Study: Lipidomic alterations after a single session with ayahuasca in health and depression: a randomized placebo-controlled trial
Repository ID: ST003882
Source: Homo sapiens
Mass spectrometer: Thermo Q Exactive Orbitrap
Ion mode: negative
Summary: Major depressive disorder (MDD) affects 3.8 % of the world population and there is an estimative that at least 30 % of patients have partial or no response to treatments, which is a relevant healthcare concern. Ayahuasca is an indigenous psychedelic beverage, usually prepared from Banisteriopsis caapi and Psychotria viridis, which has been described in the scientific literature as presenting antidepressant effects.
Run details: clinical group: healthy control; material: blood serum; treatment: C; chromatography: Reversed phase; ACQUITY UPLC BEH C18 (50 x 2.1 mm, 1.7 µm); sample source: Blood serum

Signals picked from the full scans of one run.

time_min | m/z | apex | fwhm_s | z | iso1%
9.22 | 387.3292 | 1.3e5 | 9 | - | -
9.22 | 224.0234 | 1.2e5 | 9 | - | -
9.24 | 101.0608 | 2.3e5 | 29 | - | -
9.24 | 389.1819 | 2.0e5 | 37 | - | -
9.24 | 241.1811 | 1.3e5 | 4 | - | -
9.24 | 200.9450 | 1.3e5 | 9 | - | -
9.25 | 234.1580 | 2.0e5 | 27 | - | -
9.25 | 389.2901 | 2.0e5 | 62 | - | -
9.26 | 602.3097 | 5.3e5 | 55 | - | -
9.26 | 403.1968 | 2.1e5 | 38 | - | -
9.26 | 294.1793 | 2.0e5 | 14 | - | -
9.26 | 802.2645 | 1.9e5 | 31 | - | -
9.26 | 271.1189 | 1.9e5 | 16 | - | -
9.26 | 327.2542 | 1.9e5 | 7 | - | -
9.26 | 336.9642 | 1.7e5 | 18 | - | -
9.26 | 446.2606 | 1.5e5 | 8 | - | -
9.26 | 508.4808 | 1.3e5 | 7 | - | -
9.27 | 259.1552 | 1.8e5 | 13 | - | -
9.27 | 255.9489 | 1.6e5 | 21 | - | -
9.27 | 157.0505 | 1.5e5 | 14 | - | -
9.27 | 229.1444 | 1.2e5 | 12 | - | -
9.28 | 390.9140 | 1.7e5 | 9 | - | -
9.28 | 411.3482 | 1.5e5 | 16 | - | -
9.28 | 669.2565 | 1.4e5 | 11 | - | -
9.28 | 461.2769 | 1.0e5 | 4 | - | -
9.29 | 866.5826 | 4.7e5 | 17 | - | -
9.29 | 328.9589 | 1.7e5 | 10 | - | -
9.29 | 495.3180 | 1.4e5 | 4 | - | -
9.31 | 264.1607 | 2.5e5 | 6 | - | -
9.31 | 118.9695 | 2.3e5 | 54 | - | -
9.31 | 642.5424 | 2.1e5 | 13 | - | -
9.31 | 677.2899 | 2.1e5 | 14 | - | -
9.31 | 562.2891 | 1.8e5 | 43 | - | -
9.31 | 415.1976 | 1.7e5 | 7 | - | -
9.31 | 475.2538 | 1.7e5 | 10 | - | -
9.31 | 209.0670 | 1.5e5 | 6 | - | -
9.31 | 509.3155 | 1.5e5 | 6 | - | -
9.31 | 428.9155 | 1.5e5 | 9 | - | -
9.31 | 593.3154 | 1.4e5 | 8 | - | -
9.32 | 217.0137 | 4.0e5 | 11 | - | -
